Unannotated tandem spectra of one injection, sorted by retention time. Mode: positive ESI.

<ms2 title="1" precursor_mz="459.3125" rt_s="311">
<mass>244.1154 376.1477 187.1077 245.1239 376.1880 107.0509 213.0996 167.1270 205.0946 127.0385 284.0284 363.0582 405.1285 317.1103 121.0637 102.0953 147.1201 100.1133 226.1213 207.1820 135.1141 268.2593 289.2512 132.0905 237.0632 268.0507 388.9954 238.0685 379.3508 137.0843 271.0854 306.0720 379.2091 258.1401 207.0210 377.1454</mass>
<h>999 399 257 226 223 198 172 160 160 154 143 143 141 140 138 133 131 123 123 122 117 117 117 115 113 113 113 112 109 108 108 107 106 104 103 102</h>
</ms2>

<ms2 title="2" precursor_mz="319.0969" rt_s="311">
<mass>148.0274 182.0129 210.0017 291.0895 184.0040 185.1013 303.1896 209.0145 190.0845 189.0973 192.0009 184.1325 292.0850 301.1655 192.1364 137.0369 151.1034 125.0424 317.2170 257.1125 202.1020 302.1267 212.0083 212.0445 212.1441 149.0981 232.1355 293.0989 147.8898 208.0215 215.1878 286.1622 169.0079 123.1186 150.0141 271.1932</mass>
<h>999 502 319 142 137 135 124 115 87 83 83 82 75 75 75 70 67 67 67 65 65 65 63 62 62 61 61 61 59 59 59 58 57 57 56 56</h>
</ms2>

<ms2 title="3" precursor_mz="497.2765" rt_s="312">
<mass>331.1282 225.0934 145.0826 180.0890 125.0945 438.2933 389.1273 197.1059 215.0398 477.1410 165.1193 240.1285 185.1272 159.0591 327.2117 332.1696 112.0820 361.2320 388.1782 281.1365 371.1036 251.0656 367.2247 395.2248 181.0303 435.2487 344.2064 269.1504 321.0436 164.0738 206.1220 257.1230 164.0148 379.1962 434.1658 495.2861</mass>
<h>999 805 589 515 484 457 449 445 434 434 422 403 395 391 383 376 372 372 372 360 360 356 356 348 341 341 337 329 329 325 325 321 318 314 314 302</h>
</ms2>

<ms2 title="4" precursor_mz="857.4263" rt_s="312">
<mass>302.1421 443.2065 415.2101 443.2835 556.2876 444.2029 205.1049 557.2858 528.2945 444.2412 358.2121 303.1340 556.3757 829.4487 268.1538 303.1750 528.3571 424.2172 557.3610 416.2092 206.1082 492.2910 745.3173 256.1365 387.2154 461.1876 558.3177 247.2169 276.2010 745.3505 476.3388 335.1895 557.1063 424.1852 111.0749 159.1030</mass>
<h>999 776 378 367 342 218 189 156 141 128 126 125 120 115 110 109 106 99 95 83 82 78 77 74 72 72 72 71 71 71 71 70 70 69 69 69</h>
</ms2>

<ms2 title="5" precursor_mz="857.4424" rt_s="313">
<mass>302.1550 443.2205 556.3057 444.2319 303.1621 344.1447 415.2343 528.3052 829.4466 332.1374 283.0307 316.1533 558.3051 857.4298 358.2242 499.2898 381.2506 449.1926 540.1888 363.0893 442.2901 134.0981 189.9533 522.2198 669.3718 268.1417 386.1893 597.4790 557.2935 201.1969 139.0913 296.2057 343.0906 320.1223 445.2320 716.3580</mass>
<h>999 622 353 188 183 159 155 151 144 119 109 87 85 81 78 74 72 70 70 69 68 66 66 66 66 63 62 62 61 59 59 56 56 54 54 52</h>
</ms2>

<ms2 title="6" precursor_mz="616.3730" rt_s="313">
<mass>616.3789 588.3669 540.0136 192.0743 281.0369 324.7111 105.0678 299.1593 287.1116 383.2339 521.2431 394.0407 300.0856 513.7660 349.2071 223.0703 181.0882 297.2440 298.1422 365.2175 335.2536 259.0938 291.0915 299.2274 173.0934 390.2608 183.0490 100.0923 177.1329 209.1278 233.0467 268.0338 448.1606 260.1227 186.1093 342.1407</mass>
<h>999 66 55 52 51 51 51 51 50 50 50 48 47 45 44 43 42 42 42 40 39 38 38 38 38 38 38 36 36 36 36 36 36 36 35 35</h>
</ms2>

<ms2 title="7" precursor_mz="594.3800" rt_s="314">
<mass>208.1359 453.3137 481.3064 454.3171 114.0584 354.2449 313.1859 382.2334 199.1479 310.2225 271.1823 256.1334 269.1829 482.3136 129.0748 197.1330 355.2367 480.1028 590.8474 344.0874 166.1194 231.1238 190.9630 226.1428 396.2730 274.1302 203.0763 208.2432 175.1301 319.1416 402.1407 223.0661 161.0663 361.2074 133.0679 251.1326</mass>
<h>999 753 407 396 327 256 252 210 200 191 183 177 173 160 155 133 133 133 128 124 123 123 122 120 120 119 117 116 115 115 115 114 113 111 110 110</h>
</ms2>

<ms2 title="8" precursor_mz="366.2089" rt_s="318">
<mass>247.1192 175.0721 232.0958 366.2104 248.1251 232.1295 233.0944 220.1332 193.0852 249.1287 244.1169 175.1059 284.2949 105.0662 284.9978 241.1887 209.0195 162.0495 107.1102 364.1320 185.1496 233.1365 100.0589 197.0883 137.0419 357.1641 157.1415 177.0927 213.1208 214.1003 114.0886</mass>
<h>999 801 564 325 176 139 128 119 88 77 71 61 56 53 53 52 52 50 49 48 47 45 45 45 44 44 43 43 42 42 41</h>
</ms2>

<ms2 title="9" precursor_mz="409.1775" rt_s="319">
<mass>119.0441 226.0948 120.0802 175.0858 298.1176 131.0544 127.1344 201.1448 367.0294 385.1527 274.0981 194.1033 114.0856 122.1029 136.9262 161.1183 275.0368 326.2051 213.1009 232.1424 241.1348 330.2030 363.0527 164.0058 399.1740 123.1257 247.0879 98.9771 187.0502 149.1290 170.1267 240.1944 308.2078 128.0749 121.1128 183.1467</mass>
<h>999 709 703 686 681 669 619 597 564 564 558 552 547 541 536 536 530 513 508 502 502 497 497 491 491 486 486 480 480 458 452 446 446 441 435 430</h>
</ms2>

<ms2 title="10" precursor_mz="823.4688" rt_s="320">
<mass>370.1920 455.2628 257.1162 257.1384 370.2372 258.1175 147.0404 342.2086 284.1623 369.2105 409.1996 284.1850 456.3035 205.0509 439.1682 128.0677 371.1918 185.1245 243.1425 438.2654 737.4368 343.2126 455.1656 328.1924 439.2307 457.2589 653.3684 257.1811 409.1619 437.1447 331.1766 439.2097 535.3117 167.0854 102.0577 596.2495</mass>
<h>999 649 642 582 389 251 247 202 198 189 158 152 120 112 110 104 103 102 94 92 90 89 85 83 83 83 80 79 79 79 76 76 75 74 74 73</h>
</ms2>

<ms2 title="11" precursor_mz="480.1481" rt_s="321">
<mass>167.9935 217.1189 199.1104 171.1175 295.1580 245.1209 203.0770 175.0796 131.0822 227.1148 462.1546 157.0670 277.1439 227.0962 199.1383 145.0911 217.1524 200.1162 173.1427 118.0734 231.1310 131.1003 462.1256 218.1164 295.2006 246.1148 183.1194 129.0718 189.1110 296.1635 221.0784 245.0902 185.0666 98.0169 159.0834 444.1356</mass>
<h>999 442 405 375 371 353 320 239 229 188 178 161 153 151 148 141 139 130 129 128 126 121 117 116 115 105 104 101 99 99 96 94 94 92 91 88</h>
</ms2>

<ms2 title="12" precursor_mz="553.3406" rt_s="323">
<mass>256.1245 551.3008 443.7546 128.0728 387.2155 550.7818 369.2167 550.8239 394.7246 477.3783 477.2219 400.7172 457.2552 139.0735 256.0863 487.3462 468.2977 551.8114 101.0717 112.1092 317.2023 325.1275 242.1548 435.2437 486.2570 423.8223 433.7146 444.2391 257.1169 357.6895 388.2167 387.1642 537.2061 388.7247 400.7573 487.8510</mass>
<h>999 723 616 528 474 471 389 387 375 335 322 321 307 305 286 269 267 256 253 246 235 235 232 227 227 225 225 225 213 207 207 202 202 199 195 192</h>
</ms2>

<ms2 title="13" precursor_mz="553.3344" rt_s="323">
<mass>256.1401 550.8212 551.3213 369.2051 101.0830 486.7806 128.0713 486.2680 443.7506 387.7136 257.1311 444.2660 489.2423 360.1500 387.2047 551.4240 550.9512 457.2711 401.2361 105.0400 233.0887 387.7926 370.2021 420.3128 444.3024 457.7622 423.2311 550.6844 387.2475 486.3045 434.7406 307.2185 551.2415 478.2835 277.1858 129.0755</mass>
<h>999 656 397 334 310 302 278 275 230 228 221 216 206 203 184 180 176 173 169 168 149 149 146 139 136 136 135 135 133 128 127 123 123 118 116 114</h>
</ms2>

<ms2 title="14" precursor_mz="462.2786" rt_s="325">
<mass>173.0802 445.2407 155.0677 217.1070 111.0458 255.1816 446.2491 255.1651 129.0648 446.3261 345.1514 101.0605 401.2737 345.2000 345.2225 156.0683 156.0831 174.1156 211.1186 174.0739 391.1338 218.1076 156.0997 147.0569 175.0992 317.1828 256.2066 155.1252 427.2102 112.0468 256.1526 244.1025 101.0877 244.1614 101.1138 113.0601</mass>
<h>999 693 691 467 345 241 217 211 181 162 150 135 114 111 98 95 93 87 82 77 77 71 69 68 66 66 60 60 57 57 57 54 53 51 49 48</h>
</ms2>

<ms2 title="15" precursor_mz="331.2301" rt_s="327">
<mass>233.2041 121.0999 225.1922 149.1219 173.1249 181.1101 112.0871 161.1450 97.0114 123.1231 213.1102 163.1010 216.1955 151.1159 172.0837 169.1561 211.0847 273.2794 133.0914 153.0744 205.1728 227.1907 137.1165 266.0895 314.1674 129.1186 171.0887 209.1009 107.1003 145.0686 175.1697 262.2500 225.2325 255.0936 187.0918 211.1256</mass>
<h>999 355 343 310 295 251 230 230 226 222 222 214 206 204 201 199 199 199 197 197 193 193 191 191 191 185 185 185 183 183 181 181 179 179 177 172</h>
</ms2>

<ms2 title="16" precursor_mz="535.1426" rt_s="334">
<mass>239.0308 211.1485 532.3561 240.0407 533.3319 179.0674 383.2354 324.2372 270.1538 111.0411 323.2325 242.1405 183.1422 401.2754 119.9934 173.1559 453.0560 179.1085 183.1653 154.0804 225.0892 168.0907 225.0403 260.1201 132.0863 189.1261 217.1123 445.7299 205.0897 459.1217 105.0760 257.1302 381.2775 182.1003 203.0651 271.1295</mass>
<h>999 446 393 300 298 248 219 218 216 200 175 167 160 157 153 153 148 145 145 142 141 138 138 138 136 135 135 135 133 133 132 132 132 130 129 129</h>
</ms2>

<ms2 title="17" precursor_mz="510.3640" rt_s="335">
<mass>211.1476 183.1515 324.2346 409.2875 325.2492 211.1014 330.1778 102.0997 212.1365 379.7003 166.0737 225.1984 118.0856 129.0812 371.7936 396.1091 413.3044 484.1641 289.1456 315.2439 375.0377 117.0681 197.1243 243.0908 260.1013 107.0476 239.0988 194.1065 237.0811 353.1354 468.3676 311.1268 361.2826 362.0913 225.1316 326.1667</mass>
<h>999 790 350 155 131 121 121 117 97 95 90 88 82 82 78 78 75 75 75 74 72 70 70 70 70 69 68 67 67 67 66 65 64 64 63 63</h>
</ms2>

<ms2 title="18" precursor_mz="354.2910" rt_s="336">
<mass>103.0795 101.1009 163.1413 119.0757 107.0753 229.2234 104.0816 104.0629 263.1692</mass>
<h>999 169 160 57 55 48 44 43 42</h>
</ms2>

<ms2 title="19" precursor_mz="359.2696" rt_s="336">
<mass>359.2690 278.2058 118.0741 185.1315 229.1227 200.1661 132.0939 118.0553 132.0735 313.2365 230.1309</mass>
<h>999 10 10 8 8 7 7 6 6 6 5</h>
</ms2>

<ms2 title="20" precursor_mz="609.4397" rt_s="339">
<mass>324.2316 211.1470 183.1522 409.2718 183.1866 211.1842 325.2374 410.2764 201.1593 201.1818 197.1358 324.3205 212.1452 310.2270 296.1897 323.2514 310.2869 311.2555 325.2677 396.2597 395.2823 508.3340 607.8558 296.2222 391.1305 423.0272 465.2909 215.1909 325.1867 328.2282 202.1996 202.1580 213.2142 395.3486 409.3867 196.0710</mass>
<h>999 777 582 343 312 280 244 199 193 150 146 120 108 106 99 94 86 83 77 75 73 73 73 67 67 66 65 62 61 61 58 58 58 58 58 57</h>
</ms2>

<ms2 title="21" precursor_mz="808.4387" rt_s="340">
<mass>355.2075 256.1326 440.2199 440.2668 356.1995 356.1701 440.4158 128.0735 257.1177 313.1584 355.2441 355.2898 369.2115 257.1442 353.2353 369.2313 327.1915 806.3647 441.1893 370.1708 199.1173 653.3476 128.0570 381.1382 382.7271 441.2638 370.2046 357.2279 112.1137 369.1838 355.3376 441.2415 129.0590 407.2221 609.5706 455.2604</mass>
<h>999 961 779 592 509 474 380 343 323 319 316 305 297 269 254 254 247 240 236 224 205 201 199 193 190 190 189 185 180 180 176 176 173 173 173 172</h>
</ms2>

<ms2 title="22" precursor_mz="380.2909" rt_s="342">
<mass>281.1966 282.2018 119.0872 168.0043 213.0928</mass>
<h>999 273 186 54 44</h>
</ms2>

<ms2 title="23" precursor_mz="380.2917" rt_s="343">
<mass>281.1922 282.1959 167.9931 213.0914 119.0856 281.2424 168.0181 203.1439 244.1015 265.1627 282.2357</mass>
<h>999 230 190 160 125 118 78 53 45 43 41</h>
</ms2>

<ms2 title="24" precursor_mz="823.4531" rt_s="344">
<mass>370.1761 271.1244 257.1101 455.2205 271.1759 257.1573 371.1703 369.1884 369.2640 342.1898 256.1177 356.1723 456.3131 455.3197 284.1252 284.1628 384.2172 371.2667 272.1113 258.1286 284.2163 142.0797 384.1676 383.2633 456.2125 342.2641 342.2381 372.3047 455.3764 285.1566 356.2102 185.1058 270.1483 355.1947 456.2731 372.2065</mass>
<h>999 657 657 643 473 284 277 266 263 252 233 207 204 203 160 160 160 152 140 128 122 122 120 115 115 113 111 106 102 96 96 94 93 92 92 89</h>
</ms2>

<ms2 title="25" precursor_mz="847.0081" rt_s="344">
<mass>612.4080 639.3446 426.2334 381.2550 795.4558 613.4102 296.2008 341.1903 626.4525 710.3826 242.1103 327.1620 442.2881 509.3137 710.4301 640.3605 412.2304 382.2482 427.2556 211.1342 214.1290 666.4328 796.4668 626.3503 655.3895 510.2883 337.2651 299.1767 653.3453 342.1777 443.2905 737.4766 595.4410 297.2074 667.3951 428.2399</mass>
<h>999 655 636 470 407 382 376 354 317 301 295 257 248 232 206 200 200 197 189 157 157 157 153 144 139 136 128 123 119 118 118 118 115 114 114 113</h>
</ms2>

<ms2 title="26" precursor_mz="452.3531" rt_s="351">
<mass>353.2471 353.1945 354.2510 203.1435 297.1853 191.1449 355.2560</mass>
<h>999 218 211 148 91 82 54</h>
</ms2>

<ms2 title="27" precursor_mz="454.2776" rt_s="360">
<mass>313.3097 313.2614 282.2740 101.0737 282.3027 256.1167 314.2742 314.3188 128.0812 155.0352 256.1495 353.2834 173.0426 129.0605 257.1098 353.2324 95.0912 155.0200 128.0656 142.0140 101.0518 257.2268 111.0297 98.9759 257.1444 283.2164 239.2255 111.0466 107.0482 159.0629 102.0715 100.0746 282.2342 256.0774 121.0924 315.3165</mass>
<h>999 623 199 176 154 143 134 122 87 86 86 80 76 73 72 66 64 61 59 54 52 51 50 49 48 48 46 45 45 45 45 44 43 42 42 42</h>
</ms2>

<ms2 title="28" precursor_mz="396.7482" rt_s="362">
<mass>396.7480 387.7425 324.1946 388.2454 324.6958 315.1934 248.1465 112.1134 305.1853 239.1424 322.6687 388.7481 325.1960 379.2348 378.7430 337.6975 212.1218</mass>
<h>999 494 355 193 113 70 67 55 46 46 38 36 36 34 33 28 22</h>
</ms2>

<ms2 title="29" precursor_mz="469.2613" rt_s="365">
<mass>142.0875 270.1455 271.1312 114.0942 102.0599 197.1310 272.1327 101.0720 214.1575 215.1409 159.1291 133.1042 384.2034 341.2485 211.1159 383.2244 265.1652 384.2332 119.0934 123.1222 184.0724 355.2415 384.3838 129.0549 135.1219 189.0512 178.1170 184.1324 157.0968 242.1524 130.0507 176.0788 217.1256 216.1318 228.1367 107.0493</mass>
<h>999 649 627 584 436 309 264 249 241 138 122 117 103 95 83 82 80 77 73 69 69 65 65 64 64 62 62 61 60 59 58 57 56 55 55 54</h>
</ms2>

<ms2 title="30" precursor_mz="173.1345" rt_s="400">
<mass>131.0846 132.0867 129.0676 116.0589 173.1358 115.0506 131.1133 128.0532 117.0604 158.1063</mass>
<h>999 133 129 92 84 77 73 67 60 42</h>
</ms2>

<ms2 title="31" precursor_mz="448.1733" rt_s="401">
<mass>404.1719 405.1806 404.1298 227.1091 172.1402 404.0952 177.1143 179.0127 109.1070 135.1181 254.1312 210.1273 406.1649 192.1338 191.1069 191.1492 113.0688 175.1252 364.3015 270.1272 410.3088 167.0862 107.0343 177.0631 321.2542 445.3235 211.0769 247.1550 185.1493 284.1581 155.0471 133.0821 232.0362 445.2427 191.1297 179.0337</mass>
<h>999 417 392 262 201 176 167 157 147 145 139 137 133 132 127 127 126 126 123 122 122 117 114 111 111 108 106 106 105 105 104 103 103 103 102 100</h>
</ms2>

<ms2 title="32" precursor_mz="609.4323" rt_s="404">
<mass>315.1563 211.1498 324.2320 183.1568 245.0762 409.2753 316.1623 270.1492 215.1774 325.2142 296.2018 383.2287 381.2852 118.1242 315.2260 149.0266 410.2875 201.1583 315.0769 212.1449 197.1646 202.1632 338.2549 215.1488 324.1460 225.1669 105.0757 197.1218 201.1804 117.0752 496.3112 256.1319 283.1706 395.2714 409.2250 271.1441</mass>
<h>999 936 802 472 452 347 338 288 232 195 179 141 135 119 116 109 107 106 98 95 92 91 90 88 76 75 71 69 69 68 68 67 63 63 61 60</h>
</ms2>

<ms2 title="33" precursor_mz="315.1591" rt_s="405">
<mass>245.0860 245.0354 234.1794 201.0967 128.1150 286.1693 215.0202 284.1340 125.1220 105.0786 195.1763 259.0734 149.0690 111.1275 171.1272 211.0447 239.0594 151.1331 268.2215 147.1255 187.0623 119.0971 141.0730 156.0901 235.1587 268.2726 242.2105 267.1701 239.0929 202.1713 279.2270 97.1065 167.9727 217.0751 182.1458 187.1669</mass>
<h>999 354 310 301 297 240 229 221 216 214 214 214 212 210 199 197 197 193 191 180 178 176 174 174 174 174 172 172 170 168 168 165 165 163 161 161</h>
</ms2>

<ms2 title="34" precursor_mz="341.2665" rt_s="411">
<mass>341.2673 167.9982 191.1443 195.1215 326.2228 258.1851 131.0886 192.1544 259.1910 106.0845 255.2129 117.0676 135.0813 159.1185 123.1258 201.1219 253.1557 119.0874 339.1260 285.1573 102.0951 229.1022 147.0380 173.1370 203.1520 281.2737 207.1298 265.1608 339.1643 325.2536 151.0322 176.0496 143.0873 227.1841 232.2085 166.0219</mass>
<h>999 421 421 149 130 118 100 96 92 78 76 72 72 72 70 68 67 66 66 64 63 63 63 59 59 59 55 54 54 53 52 52 52 51 51 50</h>
</ms2>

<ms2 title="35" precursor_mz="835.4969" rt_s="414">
<mass>285.1471 398.2324 483.2867 575.5037 286.1473 399.2331 484.2914 353.2187 116.0701 268.1667 370.2411 384.2115 342.2084 576.5153 271.1340 257.1576 469.2777 282.1848 287.1504 470.2803 484.2121</mass>
<h>999 757 546 198 197 194 143 129 127 93 62 62 59 57 55 55 54 50 47 40 40</h>
</ms2>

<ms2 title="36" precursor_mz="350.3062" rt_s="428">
<mass>119.0889 350.3047 107.0918 237.0877 239.0627 105.0723 233.1334 161.1272 205.1110 109.1000 218.0993 187.1438 189.1793 117.0714 165.0820 217.1932 231.1364 147.1124 255.1205 318.1017 175.1440 348.2462 298.2632 95.0863 125.1007 219.1090 133.0925 156.1312 206.0962 231.1171 171.0069 148.1381 199.1513 209.1436 231.2118 246.0889</mass>
<h>999 822 817 690 634 584 567 516 483 463 457 454 396 342 334 320 320 317 300 300 292 289 286 281 281 281 278 278 272 272 269 258 258 258 253 253</h>
</ms2>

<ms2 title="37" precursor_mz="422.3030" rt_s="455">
<mass>167.9952 282.2890 171.1159 405.3162 168.9989 169.9877 422.3056 347.2431 111.0752 249.1680 147.1409 249.1441 119.0846 420.3686 404.1367 183.1314 193.1010 184.1241 361.2829 120.0874 227.1097 195.1306 198.1279 149.1369 303.2260 107.0914 135.0697 131.0874 311.2348 131.0486 338.1135 282.1533 199.1345 349.3221 159.0830 245.1143</mass>
<h>999 278 272 161 141 141 132 109 101 92 90 90 88 88 84 82 80 77 74 72 70 69 69 67 67 66 66 65 62 60 60 59 58 58 57 57</h>
</ms2>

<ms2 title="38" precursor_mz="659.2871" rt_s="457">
<mass>659.2826 378.2185 282.2731 236.1522 379.2221 420.2541 391.1588 353.2882 117.0708 583.2610 474.3534 582.2350 185.1288 457.3800 475.3761 392.1764 355.2786 191.0901 263.1230 167.9933 270.2730 379.1714 95.0846 350.2628 249.1143 386.1537 388.3138 161.0963 185.1059 188.0571 584.2456 265.2020 105.0823 144.1016 381.2520 443.3103</mass>
<h>999 159 56 39 38 33 30 29 29 26 23 21 20 20 19 18 17 17 17 17 16 16 16 14 14 14 14 14 14 14 13 13 13 13 13 12</h>
</ms2>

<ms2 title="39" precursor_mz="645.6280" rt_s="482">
<mass>310.3073 324.3238 333.2936 336.3243 332.2905 284.2921 311.3112 242.2460 334.3057 362.3372 325.3244 337.3224 285.2960</mass>
<h>999 758 322 310 267 230 196 190 178 127 122 62 46</h>
</ms2>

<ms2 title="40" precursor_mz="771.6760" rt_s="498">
<mass>386.3445 387.3405 338.3412 184.0725 437.3298 256.2678 388.3557 431.3316 432.3399</mass>
<h>999 256 185 147 115 66 65 56 45</h>
</ms2>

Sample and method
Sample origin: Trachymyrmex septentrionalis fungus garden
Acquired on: maXis
Method: C18 UHPLC, maXis Q-TOF ESI
Material: fungus garden
Extract: DCM:MeOH 2:1
Project: 20180213 NSF FGA metadata MassIVE
Tags: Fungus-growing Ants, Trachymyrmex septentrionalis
